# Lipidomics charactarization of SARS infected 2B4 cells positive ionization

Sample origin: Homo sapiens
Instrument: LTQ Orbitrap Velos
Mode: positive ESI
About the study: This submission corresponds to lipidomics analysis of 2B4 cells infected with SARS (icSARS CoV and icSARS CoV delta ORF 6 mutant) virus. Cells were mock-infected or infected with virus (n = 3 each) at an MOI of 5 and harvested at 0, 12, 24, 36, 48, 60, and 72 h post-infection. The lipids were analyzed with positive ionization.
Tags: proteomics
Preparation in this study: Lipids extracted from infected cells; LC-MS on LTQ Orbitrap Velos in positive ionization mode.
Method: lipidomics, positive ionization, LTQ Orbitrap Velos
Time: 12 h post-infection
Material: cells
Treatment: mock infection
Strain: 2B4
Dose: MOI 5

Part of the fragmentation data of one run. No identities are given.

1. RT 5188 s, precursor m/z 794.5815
# mass	norm. int. (%)
184.0725	100
198.9724	11
178.9842	5
765.1149	5
445.2762	5
102.9985	4
751.0441	4
90.8713	4
208.7927	4

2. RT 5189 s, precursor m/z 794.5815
# mass	norm. int. (%)
653.6439	100
523.4576	90
794.5832	63
735.5948	58
521.4418	51
549.4996	49
184.0681	46
535.4397	38
495.3872	23
777.6636	20
551.5386	16
537.5218	16
776.6281	13
459.3272	13
457.2250	11
522.6523	8
636.1034	8
577.5939	7
734.7139	7
509.5005	6
524.2015	5
438.2020	5

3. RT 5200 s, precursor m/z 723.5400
# mass	norm. int. (%)
599.6337	100
664.5652	16
705.7415	14
706.5654	14
364.2970	12
625.5070	10
360.2925	9
365.2879	9
597.4001	8
249.2781	7
577.6589	7
662.6802	5
663.5666	5
680.8356	5
607.4195	4
473.4088	4
501.2868	4
552.1669	4
632.3369	4
299.2017	4
715.2113	4
700.6366	3

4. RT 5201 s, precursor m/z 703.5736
# mass	norm. int. (%)
184.0167	100
685.5274	19
364.1865	13
365.2325	9
340.3230	5
339.3131	3
695.1082	3
463.2442	2
687.5668	2

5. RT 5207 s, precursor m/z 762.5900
# mass	norm. int. (%)
183.9902	100
184.9653	25
577.5214	21
186.0167	7
744.4424	5
621.5507	5
745.6258	4
719.4324	3
378.3475	3
721.4235	2

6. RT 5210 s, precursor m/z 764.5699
# mass	norm. int. (%)
623.6705	100
746.8776	53
493.4043	50
378.2763	40
183.9242	30
435.2188	26
705.6267	25
721.3961	21
708.3945	20
746.2726	20
522.4580	20
738.2308	17
186.1092	16
747.6824	16
722.3875	15
475.3301	15
627.3800	14
614.7854	14
293.2506	14
185.0844	14
387.3833	14
704.5039	12

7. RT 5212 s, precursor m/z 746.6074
# mass	norm. int. (%)
183.9983	100
605.6128	73
703.5974	31
704.5535	6
729.0490	6
623.6907	4
729.7534	3
606.9863	3
649.5869	3

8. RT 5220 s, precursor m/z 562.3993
# mass	norm. int. (%)
544.4378	100
545.5143	64
426.7926	21
474.6652	17
279.3247	16
461.2777	16
499.7355	14
264.2949	12
344.1051	10
554.1723	10
198.1197	10
534.2711	10
501.7393	9
134.8759	9
508.3049	9
467.4536	8
451.2776	8
395.7113	8
150.1519	7
503.5355	7
290.8475	7
228.2523	6

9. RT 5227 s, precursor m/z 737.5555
# mass	norm. int. (%)
263.2354	100
719.8661	59
613.6457	36
720.5247	27
663.4124	25
601.7516	17
184.1278	16
520.2185	16
519.4051	15
527.6128	15
597.4675	10
317.1089	10
455.3815	10
576.0624	9
493.4457	9
708.2923	9
415.4100	9
681.6111	7
582.7168	7
285.3486	7
292.2031	7
241.0664	7

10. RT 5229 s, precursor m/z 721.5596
# mass	norm. int. (%)
595.3718	100
606.4756	60
184.0889	46
704.5080	33
661.5365	27
703.7884	20
597.5195	19
185.0474	19
501.2393	15
596.2939	9
580.6660	9
469.2261	8
639.5630	7
623.4225	7
185.9784	6
573.5449	6
598.5992	5
399.3239	5
489.5888	4
584.1964	4
646.3582	4
507.5122	4

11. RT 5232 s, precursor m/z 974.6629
# mass	norm. int. (%)
655.6991	100
627.6013	91
843.6306	88
957.8875	71
945.9813	69
302.9594	68
815.7120	67
932.7980	55
703.7168	54
957.0372	46
830.7489	44
693.8307	40
559.7917	39
928.6929	38
842.4583	37
338.1753	34
889.5893	32
628.5930	26
719.4169	25
720.5851	25
735.8312	25
589.5340	25

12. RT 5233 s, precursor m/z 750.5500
# mass	norm. int. (%)
364.2443	100
390.3089	67
387.3848	53
732.5833	52
392.2990	40
361.3871	27
609.6882	20
707.5516	9
184.1317	8
626.6531	6
733.6063	6
365.2182	5
359.3277	4
510.5516	4
507.3928	4
716.0120	3
366.4330	3
519.4111	3
266.3306	3
690.4694	3
313.2413	3
186.0566	3

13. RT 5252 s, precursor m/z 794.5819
# mass	norm. int. (%)
523.5058	100
184.0661	58
653.5728	54
735.6501	53
549.4438	53
521.5021	43
777.5901	29
535.5550	21
495.5247	21
537.4644	14
551.6375	13
464.2603	12
459.3073	11
457.2400	11
776.5616	10
509.5193	9
199.0004	9
522.5012	7
463.2452	7
550.8789	7
751.6221	6
663.3712	6

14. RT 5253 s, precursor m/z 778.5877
# mass	norm. int. (%)
392.3048	100
387.3312	60
760.7440	31
637.6016	30
507.5527	27
521.5503	19
441.3113	18
393.2910	16
654.7465	15
735.5518	13
705.7491	11
390.3073	10
535.6594	9
728.7106	9
418.4451	9
691.6108	8
481.5632	6
720.5596	6
693.9592	6
420.3336	6
386.2930	6
467.5504	5

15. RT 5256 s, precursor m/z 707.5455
# mass	norm. int. (%)
184.0105	100
689.5583	20
581.4275	14
185.0053	14
592.4083	10
690.3710	8
583.6694	7
606.7181	6
651.4852	6
679.5173	6
391.2320	5
561.7338	4
644.2576	4
440.1966	4
664.5048	4
481.2903	3
269.1973	3
526.4373	3
602.2290	3
566.6898	3
186.0584	3
650.4458	3

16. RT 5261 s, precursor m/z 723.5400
# mass	norm. int. (%)
599.5479	100
706.5400	31
664.5652	27
625.6490	19
577.6859	16
365.2547	15
705.6988	12
249.2614	11
680.6854	11
386.1743	10
596.4650	9
597.5253	9
364.3160	6
298.6888	6
291.1476	5
608.4603	5
663.5021	5
665.5693	5
396.3018	4
184.1474	4
467.4017	4
461.3727	3

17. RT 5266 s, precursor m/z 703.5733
# mass	norm. int. (%)
184.0256	100
685.6496	25
364.2435	19
365.3268	18
340.2653	4
605.7069	3
339.3865	3
686.6249	2

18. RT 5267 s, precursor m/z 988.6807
# mass	norm. int. (%)
903.7442	100
661.7607	41
689.7759	35
942.6631	29
656.7015	22
547.5058	19
605.5291	18
687.6039	16
887.5437	16
747.9615	15
575.6719	15
604.5406	15
912.8231	14
904.4004	14
931.6819	13
836.6798	13
971.9960	12
842.6672	10
603.6791	9
660.7200	9
653.5976	8
876.6058	8

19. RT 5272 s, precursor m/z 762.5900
# mass	norm. int. (%)
184.0173	100
185.1042	27
577.6224	26
186.1034	11
621.6407	7
378.3572	6
744.5864	5
745.5422	4
719.5773	3
269.2778	2
563.3234	2
481.3468	2
706.7341	2
475.3307	2
683.8138	2
727.7052	2

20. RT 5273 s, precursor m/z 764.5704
# mass	norm. int. (%)
623.6160	100
184.0726	43
521.5043	38
705.5819	29
493.4860	25
746.7505	19
748.0894	14
184.9881	11
579.5444	11
404.3693	11
536.4572	10
745.8755	9
662.8857	7
721.5958	7
506.9483	7
524.5233	6
185.9588	6
519.5275	6
427.1777	5
547.5624	5
729.9427	5
482.3337	5

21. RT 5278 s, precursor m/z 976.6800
# mass	norm. int. (%)
959.8124	100
859.6977	81
840.7097	67
629.1185	36
717.7050	23
916.9770	21
617.7683	21
879.7737	20
958.7792	19
736.7894	18
734.2159	17
789.2439	17
563.5430	16
591.4753	16
705.7559	16
615.6720	14
677.7059	14
691.8932	14
848.1055	12
599.6932	12
627.6920	10
370.9650	9

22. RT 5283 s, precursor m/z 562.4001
# mass	norm. int. (%)
544.4824	100
545.4431	59
255.1949	25
263.2541	22
342.3720	18
553.4753	15
325.3466	14
195.0600	13
279.2677	12
436.8189	12
550.2374	11
484.2715	10
429.3208	10
237.1872	10
527.3224	10
497.4254	10
499.5211	9
515.4373	9
526.6037	8
373.3737	8
427.1359	8
512.5164	8

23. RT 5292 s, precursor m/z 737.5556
# mass	norm. int. (%)
263.2952	100
601.4349	28
475.4792	25
663.5334	24
719.6171	22
399.2615	19
591.7580	15
562.2502	14
718.8413	14
493.4221	14
613.6992	13
611.3862	12
184.1025	12
693.5925	12
453.5135	11
520.3068	11
585.9927	11
367.1797	9
527.3542	8
524.3455	8
664.3499	8
313.2230	8

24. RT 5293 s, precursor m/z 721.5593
# mass	norm. int. (%)
595.3665	100
184.0736	70
606.4384	67
661.5851	41
704.5654	35
597.6813	21
593.8185	13
703.4988	13
596.3502	10
707.1234	10
185.1620	8
580.6709	8
469.2123	7
377.3717	6
437.2989	6
465.3634	6
421.3690	5
658.4933	5
638.8559	5
582.2646	5
343.1557	5
715.8420	4

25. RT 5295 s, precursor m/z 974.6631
# mass	norm. int. (%)
655.8126	100
662.8245	94
839.0408	86
914.8920	84
627.5926	78
341.6849	73
650.7796	71
789.6432	67
751.6144	60
887.3997	58
615.7623	55
843.7538	54
889.6242	45
910.2192	45
589.5995	43
828.7000	42
690.7486	40
266.2951	37
701.7075	37
673.5645	36
953.1841	29
575.7253	26

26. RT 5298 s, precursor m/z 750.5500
# mass	norm. int. (%)
364.2342	100
390.3527	75
387.3290	51
732.6816	31
392.3016	18
609.6475	8
359.2415	8
626.5532	7
707.6432	7
184.1841	6
361.3157	6
625.5723	5
365.2916	5
266.3287	5
737.7453	5
479.5248	4
627.7009	4
493.5396	4
366.3111	4
464.3627	4
742.0553	3
653.5465	3

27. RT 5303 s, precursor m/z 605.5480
# mass	norm. int. (%)
265.2625	100
267.2532	36
321.2970	25
531.5300	22
247.2545	18
588.5172	17
249.2513	11
341.3836	11
137.1416	10
151.0890	8
149.1113	7
266.1651	7
549.4060	7
587.6234	6
323.3420	6
279.1171	5
268.3346	4
165.1123	4
325.3155	3
179.1827	3
135.0743	3
589.4260	3

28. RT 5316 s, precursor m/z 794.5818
# mass	norm. int. (%)
523.5790	100
653.5971	80
735.5653	63
184.0255	52
521.4797	50
549.4974	43
551.5847	30
777.7217	26
509.6216	26
495.6812	25
457.2571	24
459.2944	24
776.7124	20
535.5220	17
537.5478	13
635.9453	11
438.3476	9
563.5583	9
577.8764	8
614.6968	7
198.9944	7
463.3251	7

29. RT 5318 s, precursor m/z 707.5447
# mass	norm. int. (%)
184.0131	100
185.0944	48
689.8092	47
581.4023	29
592.4384	11
586.1736	9
580.6583	9
529.3845	7
682.9098	7
575.5795	6
289.2703	5
451.3924	5
651.5713	5
688.9534	5
531.3587	5
327.2078	4
544.6093	4
690.8502	4
583.7800	4
627.2462	4
392.1655	4
338.7693	4

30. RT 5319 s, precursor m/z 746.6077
# mass	norm. int. (%)
184.0342	100
605.5775	87
703.4919	41
729.7222	12
704.5721	8
623.4485	4
649.5915	3
482.3437	3
604.9407	3
185.1680	2
728.4474	2

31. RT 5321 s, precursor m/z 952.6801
# mass	norm. int. (%)
867.7535	100
935.7229	85
605.5882	64
607.6823	49
917.7804	26
934.6824	25
693.0910	19
553.2563	19
653.6761	17
603.5579	16
606.7460	15
315.3425	15
629.5718	14
821.6891	14
829.7534	13
651.6284	13
272.9991	12
673.4705	12
744.5202	10
649.4548	9
641.0269	9
479.3794	9

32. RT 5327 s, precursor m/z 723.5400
# mass	norm. int. (%)
599.4778	100
664.6387	24
706.5690	22
597.4529	14
705.6192	14
625.6469	11
365.2788	10
364.2929	9
680.5849	7
175.1029	6
385.8688	6
648.6364	5
681.5179	4
577.6420	4
451.4922	4
589.5688	4
596.6191	4
328.7679	3
289.3392	3
666.4300	3
608.5242	3
290.3307	3

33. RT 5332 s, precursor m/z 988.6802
# mass	norm. int. (%)
970.8889	100
903.5696	97
689.6055	78
715.5915	68
864.5043	53
577.6691	46
629.7325	43
871.8057	40
691.6760	40
942.9429	38
726.6667	37
603.6597	32
759.6950	28
966.3338	28
727.5638	27
916.4502	24
971.8518	24
904.8976	24
659.6035	21
852.7269	20
857.5407	19
309.3673	19

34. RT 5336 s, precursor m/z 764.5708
# mass	norm. int. (%)
623.6243	100
521.4182	26
705.6503	25
493.5995	23
378.3706	23
579.6691	18
184.0441	16
746.7595	14
580.4319	8
435.2473	8
747.5995	8
640.6855	8
467.4716	7
628.5425	7
508.3375	6
721.9438	6
507.4340	6
624.7898	6
381.3121	6
677.5275	6
437.2592	6
533.6456	5

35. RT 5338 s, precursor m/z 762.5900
# mass	norm. int. (%)
184.0063	100
185.0839	28
577.5182	18
744.4655	8
186.0818	7
378.2800	6
621.5542	5
568.6496	3
638.7420	3
727.6983	3
745.6902	3
719.5364	3
599.6022	2
282.9872	2
622.4272	2
287.1936	2
426.2081	2

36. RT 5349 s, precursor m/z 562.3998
# mass	norm. int. (%)
544.4617	100
545.2942	23
485.4745	17
489.2780	16
312.3398	14
313.2210	14
553.8155	13
523.8930	13
501.7255	13
308.3169	12
458.0289	10
309.3846	10
237.1699	10
492.5232	8
298.3383	8
431.4305	7
512.5361	7
412.2950	7
527.5905	6
292.3451	6
475.4053	5
474.3683	5

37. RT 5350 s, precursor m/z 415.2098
# mass	norm. int. (%)
119.0381	100
295.0601	19
397.2622	12
277.1676	7
126.9909	6
247.1259	3
279.0565	3
133.0240	3
151.1221	3
309.2411	3

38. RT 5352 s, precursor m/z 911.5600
# mass	norm. int. (%)
651.5406	100
282.9613	44
629.5297	18
650.5966	10
669.6030	7
649.7709	6
652.2159	4
284.0278	3
627.5823	3

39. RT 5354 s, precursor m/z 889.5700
# mass	norm. int. (%)
758.6537	100
283.0736	83
804.6785	63
629.5921	58
505.2923	57
607.7976	45
284.1943	42
871.6676	40
772.6086	32
604.5456	25
628.5760	25
407.3127	18
761.0864	15
605.6722	13
618.5749	13
753.5446	13
532.3600	12
851.4296	12
829.4296	11
872.8232	11
588.6628	11
590.5856	11

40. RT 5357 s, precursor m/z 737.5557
# mass	norm. int. (%)
263.2783	100
664.6057	42
613.7141	36
677.6324	36
663.5684	23
583.5483	21
653.4853	20
307.2689	18
591.6538	18
457.5212	16
590.4146	13
235.1841	12
475.2816	12
611.4037	12
513.4542	11
464.2869	11
284.2114	11
536.6563	10
318.2433	10
650.7513	10
636.6293	10
527.9236	10

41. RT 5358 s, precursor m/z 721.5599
# mass	norm. int. (%)
595.3757	100
184.0089	97
704.3313	92
606.4191	52
661.4623	36
597.5939	24
469.2891	21
580.5582	18
185.0799	18
617.3827	16
639.4340	12
598.8188	10
596.8241	9
309.2758	8
595.9803	8
705.5175	8
186.2283	7
590.6719	7
693.7274	7
227.2817	7
579.7110	6
592.5186	6

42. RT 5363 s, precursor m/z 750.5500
# mass	norm. int. (%)
364.3339	100
390.2869	69
387.3258	38
732.6503	38
392.3435	23
361.3456	17
750.5596	14
609.5264	13
365.2603	6
359.3278	6
266.2728	6
493.5787	5
626.7415	5
391.4086	5
707.6411	4
738.9993	4
184.0969	3
663.5259	3
733.4749	3
680.7032	3
533.5392	3
366.4443	3

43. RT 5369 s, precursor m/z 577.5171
# mass	norm. int. (%)
577.5226	100
265.2315	58
239.2043	29
321.3453	12
503.5802	11
247.2078	8
569.2126	7
135.1320	6
341.3010	6
237.2676	4
559.6411	4
221.2628	3
149.0546	3
165.2047	3
137.1319	3
163.1792	3
521.4807	3
560.4454	2
313.3220	2
121.1275	2
173.1898	2
123.0438	2

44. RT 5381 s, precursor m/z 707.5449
# mass	norm. int. (%)
184.0130	100
185.0640	18
583.5512	16
689.6493	10
595.3816	7
581.4752	7
351.2156	7
661.5823	6
483.5771	6
610.6532	5
606.4904	4
671.4470	4
318.0851	4
447.4227	4
651.6887	4
520.5701	4
550.4237	4
622.4074	3
562.8389	3
592.7299	3
451.1948	3
561.4413	3

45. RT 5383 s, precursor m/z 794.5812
# mass	norm. int. (%)
523.5306	100
653.5850	97
735.6301	86
521.5475	72
549.6195	71
184.0656	68
535.6096	25
777.6918	25
551.5513	18
459.3616	16
463.3520	14
199.0090	13
509.6232	13
537.4783	13
464.2693	11
457.2934	11
437.3038	10
522.6626	9
776.7435	7
611.5760	7
577.4304	7
635.5545	6

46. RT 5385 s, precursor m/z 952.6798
# mass	norm. int. (%)
935.8337	100
867.5617	31
625.8602	21
603.9682	18
555.6834	17
918.0092	14
934.7715	13
934.0803	12
605.7101	11
606.5496	11
651.4435	10
918.9523	10
652.8788	9
358.3488	9
832.7335	8
821.6945	8
868.7837	8
749.6841	7
892.7179	7
670.3771	7
706.8083	7
633.6495	6

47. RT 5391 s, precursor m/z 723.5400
# mass	norm. int. (%)
599.5165	100
664.5901	19
706.5681	15
364.3931	15
705.7362	14
625.7505	10
365.3798	8
596.4153	5
608.5178	5
359.3538	5
622.4952	4
577.5853	4
711.8696	4
657.0148	4
382.2705	4
680.6260	3
600.5260	3
665.5023	3
508.5854	3
713.8864	2
693.5702	2
597.2399	2

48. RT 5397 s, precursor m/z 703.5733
# mass	norm. int. (%)
184.0082	100
685.6083	17
364.3278	12
365.3356	5
686.5835	3
340.2375	3
273.9098	2
377.9166	2
339.2979	2

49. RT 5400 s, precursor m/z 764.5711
# mass	norm. int. (%)
623.6392	100
378.4066	32
493.4268	30
746.8710	27
184.1058	15
705.5720	15
747.7766	11
186.0077	10
663.6091	10
733.0154	9
619.6223	9
547.6428	7
475.2960	7
721.4189	7
521.5293	7
578.9208	6
605.5629	5
476.3227	5
575.7608	5
524.6143	5
519.5953	5
467.4960	4

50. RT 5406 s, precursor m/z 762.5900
# mass	norm. int. (%)
184.0249	100
185.0320	18
577.6453	18
186.0715	7
621.6987	7
385.3424	7
738.5530	4
489.5223	4
745.6932	3
744.1307	3
744.7399	3
506.2918	2
676.8771	2

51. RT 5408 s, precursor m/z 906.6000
# mass	norm. int. (%)
821.7354	100
607.5386	62
605.5782	61
770.5696	31
633.5719	25
282.9626	16
873.0439	15
255.1819	13
355.1553	13
577.6738	12
603.6077	11
888.8572	11
604.6857	10
648.6828	10
288.2644	9
711.6868	9
551.7175	9
621.6115	8
624.8348	8
833.5112	8
761.7505	8
650.6782	8
